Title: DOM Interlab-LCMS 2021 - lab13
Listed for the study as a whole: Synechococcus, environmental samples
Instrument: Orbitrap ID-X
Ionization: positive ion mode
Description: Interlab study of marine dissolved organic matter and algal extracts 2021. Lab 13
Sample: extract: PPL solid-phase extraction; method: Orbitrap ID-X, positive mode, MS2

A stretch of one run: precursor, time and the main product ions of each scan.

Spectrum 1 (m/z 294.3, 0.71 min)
- 85.0: 11
- 132.1: 6
- 173.5: 8
- 175.1: 19
- 189.1: 15
- 203.1: 12
- 207.2: 9
- 212.2: 20
- 217.2: 31
- 225.2: 7
- 231.2: 48
- 243.2: 42
- 249.2: 8
- 253.2: 37
- 253.2: 16
- 271.2: 100
- 271.2: 13
- 272.2: 7

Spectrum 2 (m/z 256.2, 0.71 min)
- 85.0: 16
- 133.0: 6
- 159.1: 10
- 177.1: 11
- 177.1: 8
- 193.2: 9
- 195.1: 100
- 197.2: 5
- 205.1: 4
- 205.1: 4
- 210.2: 8
- 218.2: 8
- 223.2: 25
- 233.2: 14
- 233.2: 6
- 251.2: 54
- 256.3: 4
- 256.5: 5

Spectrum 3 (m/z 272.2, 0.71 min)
- 85.0: 81
- 103.1: 12
- 147.1: 6
- 173.5: 6
- 175.1: 65
- 175.1: 6
- 193.1: 100
- 193.2: 11
- 203.1: 9
- 209.2: 19
- 211.1: 24
- 221.1: 40
- 231.1: 19
- 231.2: 12
- 239.2: 10
- 249.1: 54
- 249.2: 9
- 267.2: 6

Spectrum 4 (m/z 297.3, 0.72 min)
- 85.0: 8
- 159.1: 3
- 159.1: 8
- 177.1: 29
- 187.1: 6
- 195.1: 12
- 205.1: 19
- 215.1: 18
- 223.2: 5
- 233.2: 100
- 234.2: 6
- 251.2: 17
- 256.2: 5

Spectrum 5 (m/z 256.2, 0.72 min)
- 85.0: 34
- 103.1: 8
- 133.0: 21
- 159.1: 36
- 177.1: 100
- 187.1: 12
- 193.2: 26
- 195.1: 45
- 197.2: 12
- 205.1: 32
- 210.2: 14
- 215.1: 27
- 223.2: 11
- 233.2: 78
- 233.2: 6
- 238.2: 7
- 251.2: 15
- 256.5: 11

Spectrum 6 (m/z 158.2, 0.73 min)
- 57.0: 19
- 61.0: 3
- 63.1: 3
- 79.1: 45
- 97.1: 96
- 98.2: 3
- 102.2: 3
- 107.1: 100
- 112.1: 4
- 125.1: 81
- 130.1: 4
- 130.1: 3
- 146.8: 2
- 158.2: 5
- 158.3: 8
- 158.3: 2
- 158.3: 3
- 158.3: 12

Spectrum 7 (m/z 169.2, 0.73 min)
- 69.1: 10
- 82.1: 6
- 87.1: 17
- 100.1: 33
- 105.1: 25
- 110.1: 4
- 118.2: 61
- 123.1: 6
- 123.2: 3
- 128.1: 83
- 136.2: 89
- 141.2: 7
- 146.2: 100
- 151.2: 9
- 159.2: 9
- 164.2: 32
- 169.2: 12

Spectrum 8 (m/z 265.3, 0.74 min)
- 122.2: 3
- 163.2: 3
- 173.1: 4
- 191.2: 20
- 201.2: 23
- 219.2: 100
- 220.2: 5
- 242.2: 8

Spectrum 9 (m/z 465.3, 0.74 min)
- 91.1: 100
- 173.5: 40
- 173.5: 10
- 205.2: 14
- 221.2: 51
- 283.2: 21
- 285.2: 20
- 289.2: 22
- 301.2: 50
- 319.3: 7
- 335.2: 20
- 351.2: 70
- 365.3: 8
- 397.3: 28
- 397.3: 27
- 398.3: 8
- 415.3: 14
- 465.6: 11

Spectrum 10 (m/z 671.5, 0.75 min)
- 91.1: 100
- 159.1: 26
- 173.5: 19
- 173.5: 24
- 217.1: 14
- 221.2: 41
- 227.2: 27
- 273.2: 18
- 289.2: 54
- 291.2: 19
- 307.2: 24
- 335.2: 13
- 353.3: 17
- 421.3: 45
- 422.3: 19
- 489.4: 16
- 490.4: 11
- 557.4: 11

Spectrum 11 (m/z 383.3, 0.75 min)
- 91.1: 100
- 126.2: 9
- 146.9: 9
- 173.5: 10
- 205.2: 8
- 206.2: 13
- 207.2: 11
- 247.2: 9
- 269.2: 8
- 273.2: 13
- 274.2: 19
- 275.2: 14
- 282.3: 16
- 291.2: 8
- 342.4: 43
- 383.5: 8
- 383.5: 8
- 383.7: 14

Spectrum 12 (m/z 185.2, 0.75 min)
- 57.0: 4
- 85.0: 100
- 103.1: 22
- 116.1: 2
- 121.1: 11
- 126.1: 7
- 134.1: 3
- 144.1: 13
- 162.2: 10
- 185.3: 3

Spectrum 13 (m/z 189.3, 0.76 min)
- 60.1: 37
- 70.1: 100
- 72.2: 4
- 102.1: 5
- 112.2: 5
- 120.1: 3
- 120.2: 18
- 130.1: 8
- 130.2: 34
- 138.2: 9
- 138.2: 3
- 148.2: 30
- 148.2: 32
- 166.2: 16
- 166.2: 3
- 172.3: 12
- 189.3: 3
- 189.3: 40

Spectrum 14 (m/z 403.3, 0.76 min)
- 81.0: 22
- 91.1: 41
- 165.1: 31
- 173.5: 3
- 221.2: 16
- 223.2: 7
- 269.1: 3
- 269.2: 4
- 279.2: 14
- 289.2: 8
- 291.2: 12
- 292.2: 3
- 337.2: 5
- 337.2: 12
- 347.2: 3
- 363.4: 25
- 364.4: 100
- 365.4: 9

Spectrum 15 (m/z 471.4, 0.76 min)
- 81.0: 16
- 83.0: 14
- 91.1: 100
- 159.1: 14
- 165.1: 6
- 173.5: 9
- 199.2: 18
- 217.1: 13
- 219.1: 10
- 221.2: 83
- 227.2: 20
- 277.4: 8
- 285.2: 7
- 289.2: 76
- 335.2: 25
- 353.3: 6
- 363.4: 36
- 403.3: 8

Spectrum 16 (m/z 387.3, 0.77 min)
- 81.0: 25
- 83.0: 12
- 91.1: 100
- 105.1: 11
- 117.1: 6
- 135.1: 11
- 165.1: 50
- 173.5: 16
- 205.2: 53
- 251.2: 24
- 267.3: 37
- 279.2: 26
- 297.4: 8
- 319.3: 26
- 320.3: 11
- 387.5: 15
- 387.6: 9
- 387.6: 30

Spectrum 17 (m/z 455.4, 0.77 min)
- 81.0: 56
- 83.0: 30
- 91.1: 100
- 146.8: 6
- 165.1: 29
- 165.1: 6
- 173.5: 6
- 205.2: 49
- 251.2: 27
- 273.2: 46
- 279.2: 15
- 281.2: 6
- 319.3: 20
- 347.2: 7
- 379.4: 6
- 414.7: 28
- 455.6: 50
- 455.7: 8

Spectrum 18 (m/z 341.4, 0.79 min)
- 81.0: 7
- 115.2: 100
- 116.2: 3
- 149.2: 9
- 157.2: 2
- 165.1: 47
- 167.1: 2
- 173.5: 4
- 207.3: 2
- 213.2: 6
- 223.1: 9
- 225.1: 6
- 231.2: 31
- 249.3: 27
- 281.3: 2
- 341.4: 51
- 341.6: 3

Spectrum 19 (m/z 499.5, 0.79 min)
- 81.0: 6
- 83.0: 3
- 165.1: 3
- 223.1: 3
- 277.4: 4
- 363.4: 7
- 379.4: 5
- 379.5: 3
- 439.6: 100
- 440.6: 13
- 441.6: 12
- 461.6: 5
- 499.6: 2

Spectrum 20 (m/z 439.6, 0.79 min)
- 81.0: 1
- 165.1: 1
- 277.4: 19
- 278.4: 1
- 363.4: 1
- 379.4: 1
- 381.4: 1
- 381.4: 1
- 439.5: 1
- 439.5: 1
- 439.6: 100
- 439.7: 1

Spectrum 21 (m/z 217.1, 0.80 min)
- 55.1: 10
- 58.1: 6
- 69.1: 6
- 70.1: 10
- 81.0: 70
- 82.1: 9
- 91.1: 11
- 97.2: 10
- 125.1: 22
- 125.2: 8
- 148.2: 7
- 199.2: 48
- 217.2: 10
- 217.3: 100
- 217.3: 6
- 217.3: 30
- 217.3: 32
- 217.4: 6

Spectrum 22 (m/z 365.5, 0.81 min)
- 63.0: 1
- 81.0: 2
- 83.0: 1
- 165.1: 4
- 165.1: 1
- 173.5: 2
- 181.1: 1
- 185.2: 1
- 203.3: 4
- 204.3: 1
- 273.3: 1
- 305.4: 1
- 307.2: 3
- 347.4: 2
- 365.4: 22
- 365.5: 100
- 365.6: 3
- 365.6: 2

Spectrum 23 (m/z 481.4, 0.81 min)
- 165.1: 2
- 363.4: 100
- 364.4: 13
- 365.4: 7
- 365.5: 14
- 423.6: 5
- 481.6: 9
- 481.7: 8

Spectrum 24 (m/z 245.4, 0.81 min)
- 72.2: 5
- 137.2: 6
- 150.2: 3
- 151.2: 2
- 163.2: 2
- 168.3: 1
- 184.3: 4
- 186.3: 38
- 197.3: 2
- 199.3: 1
- 199.3: 3
- 209.3: 6
- 227.3: 2
- 230.3: 17
- 245.4: 100
- 245.4: 2

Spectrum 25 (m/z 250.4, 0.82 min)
- 60.1: 3
- 73.1: 3
- 86.2: 3
- 104.2: 100
- 132.2: 17

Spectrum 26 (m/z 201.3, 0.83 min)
- 62.1: 6
- 70.1: 4
- 81.2: 4
- 85.1: 3
- 95.2: 5
- 102.2: 22
- 116.1: 3
- 123.2: 4
- 132.1: 9
- 137.2: 11
- 150.2: 6
- 155.2: 3
- 165.3: 5
- 173.5: 4
- 183.3: 3
- 186.3: 70
- 201.3: 100
- 201.4: 3

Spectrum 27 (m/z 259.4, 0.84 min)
- 151.2: 2
- 163.2: 1
- 170.2: 1
- 183.3: 1
- 184.3: 27
- 185.3: 5
- 199.3: 1
- 208.3: 2
- 211.3: 1
- 212.3: 4
- 213.3: 12
- 214.3: 1
- 223.3: 5
- 241.4: 1
- 244.3: 25
- 259.4: 100

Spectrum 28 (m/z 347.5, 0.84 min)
- 186.3: 5
- 211.3: 7
- 238.3: 2
- 244.3: 2
- 254.3: 2
- 255.4: 11
- 257.4: 2
- 269.4: 3
- 270.4: 4
- 279.4: 2
- 282.4: 3
- 288.4: 6
- 314.4: 6
- 317.4: 3
- 332.5: 4
- 347.5: 100

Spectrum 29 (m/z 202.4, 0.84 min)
- 57.1: 3
- 62.1: 24
- 81.2: 2
- 84.2: 3
- 85.1: 7
- 102.2: 61
- 123.2: 3
- 146.3: 2
- 202.4: 100

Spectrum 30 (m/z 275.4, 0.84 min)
- 140.2: 2
- 152.2: 1
- 152.2: 2
- 167.2: 5
- 184.2: 2
- 200.3: 15
- 201.3: 2
- 211.3: 3
- 212.3: 1
- 212.3: 2
- 213.3: 3
- 227.3: 4
- 228.3: 3
- 229.3: 6
- 239.3: 2
- 260.4: 18
- 275.4: 100
- 275.4: 2

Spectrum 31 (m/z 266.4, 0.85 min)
- 55.1: 1
- 57.1: 11
- 60.1: 2
- 61.1: 1
- 73.1: 10
- 75.1: 4
- 97.1: 1
- 101.1: 1
- 101.2: 2
- 103.1: 16
- 104.2: 4
- 131.2: 1
- 147.2: 1
- 175.2: 2
- 177.3: 1
- 266.4: 2
- 266.4: 100
- 266.5: 1

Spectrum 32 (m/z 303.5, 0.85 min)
- 84.2: 2
- 184.3: 3
- 186.3: 3
- 197.3: 3
- 228.3: 5
- 229.3: 8
- 244.3: 7
- 244.4: 3
- 257.4: 5
- 263.3: 1
- 270.4: 2
- 288.4: 21
- 303.4: 3
- 303.4: 7
- 303.4: 3
- 303.5: 100
- 303.5: 2
- 303.5: 3

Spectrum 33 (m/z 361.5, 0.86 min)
- 184.3: 2
- 213.3: 2
- 244.3: 4
- 268.4: 5
- 269.4: 22
- 270.4: 2
- 287.4: 2
- 293.4: 2
- 296.4: 7
- 297.4: 3
- 315.4: 2
- 316.4: 2
- 328.5: 9
- 331.5: 2
- 346.5: 5
- 361.5: 100

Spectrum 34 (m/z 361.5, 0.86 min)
- 184.3: 8
- 185.3: 7
- 244.3: 8
- 245.4: 14
- 269.4: 41
- 270.4: 100
- 271.3: 4
- 271.4: 12
- 287.4: 7
- 288.4: 8
- 294.4: 10
- 297.4: 28
- 298.4: 10
- 316.4: 13
- 329.5: 43
- 332.5: 10
- 347.5: 31

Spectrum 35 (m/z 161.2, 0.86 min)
- 61.1: 25
- 69.1: 3
- 71.1: 69
- 99.1: 100
- 138.2: 5
- 161.2: 95

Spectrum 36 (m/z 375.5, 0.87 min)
- 85.1: 2
- 184.3: 3
- 244.3: 4
- 256.4: 5
- 257.4: 5
- 270.4: 2
- 283.4: 3
- 285.4: 2
- 310.4: 5
- 311.4: 3
- 315.4: 3
- 316.4: 8
- 331.5: 15
- 332.5: 2
- 342.5: 3
- 360.5: 5
- 375.5: 2
- 375.5: 100

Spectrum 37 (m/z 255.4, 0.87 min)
- 57.1: 65
- 61.1: 95
- 69.1: 9
- 73.1: 36
- 75.1: 37
- 85.1: 100
- 91.1: 86
- 93.1: 57
- 97.1: 46
- 99.1: 10
- 107.2: 6
- 127.2: 27
- 145.2: 31
- 163.2: 14
- 255.4: 11
- 255.4: 8
- 255.4: 37
- 255.4: 12

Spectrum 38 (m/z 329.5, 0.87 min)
- 85.1: 3
- 97.1: 3
- 99.1: 8
- 138.2: 3
- 197.3: 4
- 225.3: 3
- 239.3: 4
- 241.3: 3
- 268.4: 6
- 269.4: 5
- 270.4: 4
- 283.4: 9
- 283.4: 11
- 296.4: 5
- 314.4: 6
- 329.5: 100
- 329.5: 5
- 329.5: 4

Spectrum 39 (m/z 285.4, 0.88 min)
- 173.5: 1
- 193.3: 2
- 195.3: 2
- 197.3: 19
- 210.3: 4
- 224.3: 10
- 225.3: 11
- 226.4: 5
- 239.3: 16
- 239.4: 7
- 244.3: 2
- 252.4: 11
- 253.4: 2
- 270.4: 15
- 285.4: 1
- 285.4: 100

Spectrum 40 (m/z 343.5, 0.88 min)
- 85.1: 5
- 87.1: 2
- 97.1: 3
- 115.2: 4
- 127.2: 2
- 145.2: 3
- 163.2: 3
- 253.4: 3
- 255.4: 7
- 282.4: 5
- 283.4: 7
- 284.4: 3
- 297.4: 11
- 297.4: 8
- 310.4: 5
- 311.4: 2
- 328.5: 8
- 343.5: 100

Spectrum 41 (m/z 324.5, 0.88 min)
- 74.1: 18
- 85.1: 40
- 87.1: 17
- 88.1: 12
- 88.2: 12
- 97.1: 16
- 116.2: 12
- 127.2: 14
- 130.2: 40
- 145.2: 11
- 146.2: 19
- 160.3: 22
- 274.4: 14
- 292.4: 49
- 306.5: 52
- 324.5: 21
- 324.5: 100
- 324.5: 22

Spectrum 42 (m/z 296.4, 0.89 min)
- 57.1: 4
- 74.1: 11
- 97.1: 2
- 102.2: 4
- 103.1: 3
- 130.2: 5
- 130.2: 4
- 144.2: 4
- 148.2: 13
- 158.2: 15
- 173.5: 4
- 176.3: 3
- 204.3: 11
- 264.4: 4
- 278.4: 6
- 296.4: 3
- 296.4: 100
- 296.5: 29

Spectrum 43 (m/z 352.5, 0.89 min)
- 60.1: 8
- 74.1: 11
- 83.1: 13
- 85.1: 15
- 87.1: 8
- 88.2: 11
- 97.1: 9
- 98.2: 9
- 99.1: 11
- 111.2: 11
- 130.2: 8
- 132.2: 13
- 173.5: 12
- 174.3: 45
- 188.3: 10
- 352.5: 12
- 352.5: 37
- 352.5: 100

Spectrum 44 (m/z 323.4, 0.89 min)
- 84.1: 16
- 85.1: 8
- 87.1: 9
- 88.1: 98
- 112.2: 12
- 116.2: 27
- 130.2: 13
- 144.2: 8
- 146.2: 7
- 160.3: 10
- 163.2: 22
- 180.2: 100
- 182.3: 11
- 259.4: 13
- 292.4: 15
- 306.5: 16
- 323.4: 32
- 323.5: 18

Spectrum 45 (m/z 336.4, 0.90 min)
- 75.1: 53
- 81.1: 7
- 85.1: 9
- 93.1: 100
- 97.1: 6
- 99.1: 9
- 109.1: 22
- 110.1: 8
- 110.2: 4
- 126.2: 4
- 127.2: 26
- 191.2: 57
- 209.2: 26
- 226.3: 4
- 265.3: 14
- 319.4: 6
- 336.5: 9
- 336.5: 25

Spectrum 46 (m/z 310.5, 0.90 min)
- 74.1: 38
- 98.2: 17
- 99.1: 16
- 103.1: 18
- 116.2: 23
- 130.2: 37
- 135.2: 19
- 146.2: 15
- 158.2: 28
- 161.3: 27
- 218.3: 20
- 260.4: 22
- 278.4: 39
- 292.4: 75
- 310.4: 19
- 310.5: 100
- 310.5: 51
- 310.5: 25

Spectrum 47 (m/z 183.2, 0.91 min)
- 57.0: 13
- 73.0: 20
- 81.2: 3
- 91.0: 12
- 95.2: 5
- 109.2: 3
- 114.1: 100
- 119.1: 11
- 123.2: 10
- 128.1: 3
- 132.1: 56
- 142.1: 12
- 142.1: 5
- 151.2: 3
- 155.1: 10
- 160.1: 19
- 173.5: 4
- 183.3: 5

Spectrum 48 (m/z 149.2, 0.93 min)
- 67.1: 27
- 81.2: 29
- 87.1: 61
- 89.1: 49
- 95.1: 18
- 95.2: 44
- 96.1: 53
- 98.6: 100
- 100.1: 15
- 105.1: 24
- 105.2: 25
- 109.2: 14
- 114.1: 43
- 118.2: 15
- 123.2: 77
- 128.1: 32
- 132.1: 24
- 146.2: 16

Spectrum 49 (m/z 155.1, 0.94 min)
- 67.1: 5
- 73.0: 96
- 73.1: 4
- 79.1: 2
- 81.2: 4
- 91.0: 81
- 95.1: 4
- 109.1: 20
- 109.2: 2
- 109.2: 3
- 114.1: 100
- 114.2: 11
- 127.2: 4
- 132.1: 62
- 150.1: 4
- 155.1: 9
- 155.2: 2
- 155.3: 5

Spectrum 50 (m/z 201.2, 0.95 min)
- 57.0: 5
- 73.0: 4
- 81.2: 8
- 95.2: 9
- 105.2: 4
- 114.1: 13
- 116.1: 43
- 123.2: 12
- 132.1: 100
- 134.1: 4
- 150.1: 22
- 151.2: 11
- 156.1: 5
- 160.1: 29
- 178.2: 8
- 186.3: 6
- 201.3: 10
- 201.3: 5

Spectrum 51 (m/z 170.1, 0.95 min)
- 55.1: 15
- 56.0: 39
- 82.1: 14
- 83.1: 38
- 84.1: 22
- 86.1: 7
- 97.1: 36
- 110.2: 14
- 111.2: 32
- 115.1: 100
- 128.2: 48
- 129.1: 64
- 147.1: 16
- 152.2: 14
- 152.3: 7
- 170.2: 12
- 170.3: 28
- 170.3: 20

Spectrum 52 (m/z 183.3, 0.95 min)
- 57.0: 13
- 60.0: 2
- 67.1: 2
- 73.0: 24
- 91.0: 12
- 95.2: 5
- 109.2: 2
- 114.1: 100
- 119.1: 12
- 123.2: 10
- 132.1: 55
- 137.1: 3
- 142.1: 13
- 142.1: 4
- 155.1: 8
- 160.1: 18
- 183.2: 2
- 183.3: 3

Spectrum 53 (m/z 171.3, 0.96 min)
- 55.1: 34
- 72.1: 76
- 79.1: 43
- 83.2: 26
- 89.2: 62
- 93.2: 13
- 97.1: 86
- 102.1: 13
- 111.2: 20
- 117.1: 11
- 120.1: 38
- 130.1: 71
- 130.2: 10
- 148.2: 36
- 153.2: 16
- 171.3: 12
- 171.3: 13
- 171.3: 100

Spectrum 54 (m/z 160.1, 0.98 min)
- 57.0: 17
- 60.1: 9
- 71.0: 4
- 73.0: 26
- 74.1: 3
- 86.1: 4
- 89.1: 3
- 91.0: 18
- 109.1: 3
- 114.1: 40
- 116.1: 10
- 132.1: 100
- 134.1: 4
- 150.1: 46
- 155.1: 4
- 160.1: 4
- 160.2: 4
- 160.3: 3

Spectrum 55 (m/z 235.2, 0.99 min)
- 73.0: 7
- 81.2: 3
- 114.1: 58
- 119.2: 4
- 121.2: 4
- 132.1: 10
- 155.1: 3
- 171.1: 39
- 173.5: 3
- 173.5: 3
- 175.2: 3
- 189.1: 36
- 194.1: 100
- 212.1: 4
- 212.2: 27
- 235.4: 4
- 235.4: 3
- 235.4: 4

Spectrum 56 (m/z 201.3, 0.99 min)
- 57.0: 5
- 73.0: 4
- 81.2: 6
- 95.2: 6
- 114.1: 15
- 116.1: 42
- 123.2: 7
- 132.1: 100
- 134.1: 5
- 142.1: 4
- 150.1: 18
- 151.2: 5
- 156.1: 4
- 160.1: 30
- 178.1: 4
- 178.2: 8
- 201.3: 4
- 201.3: 3

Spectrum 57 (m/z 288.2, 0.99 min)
- 70.1: 17
- 87.1: 5
- 98.2: 5
- 173.5: 14
- 175.3: 9
- 181.1: 6
- 209.1: 20
- 227.1: 100
- 237.1: 6
- 247.2: 5
- 255.1: 29
- 265.1: 9
- 283.2: 35
- 288.4: 5
- 288.4: 5
- 288.4: 11
- 288.5: 6
- 288.5: 26

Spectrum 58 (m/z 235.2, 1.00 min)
- 73.0: 5
- 74.1: 11
- 114.1: 50
- 132.1: 10
- 133.2: 5
- 134.2: 11
- 147.2: 6
- 171.1: 29
- 173.5: 8
- 189.1: 26
- 194.1: 100
- 212.2: 33
- 217.3: 6
- 235.3: 10
- 235.4: 6
- 235.4: 8
- 235.4: 11
- 235.4: 4

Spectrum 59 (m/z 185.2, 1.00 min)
- 55.1: 6
- 79.1: 7
- 84.1: 7
- 85.0: 100
- 97.2: 10
- 103.1: 20
- 107.2: 7
- 111.2: 7
- 117.1: 11
- 118.1: 16
- 121.1: 9
- 125.2: 8
- 126.1: 8
- 144.1: 10
- 144.2: 7
- 162.2: 7
- 185.3: 6
- 185.3: 13

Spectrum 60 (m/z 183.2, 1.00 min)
- 57.0: 13
- 73.0: 22
- 81.2: 2
- 91.0: 12
- 95.2: 3
- 114.1: 100
- 119.1: 2
- 119.1: 5
- 123.2: 5
- 132.1: 56
- 142.1: 13
- 155.1: 6
- 160.1: 20
- 183.3: 3
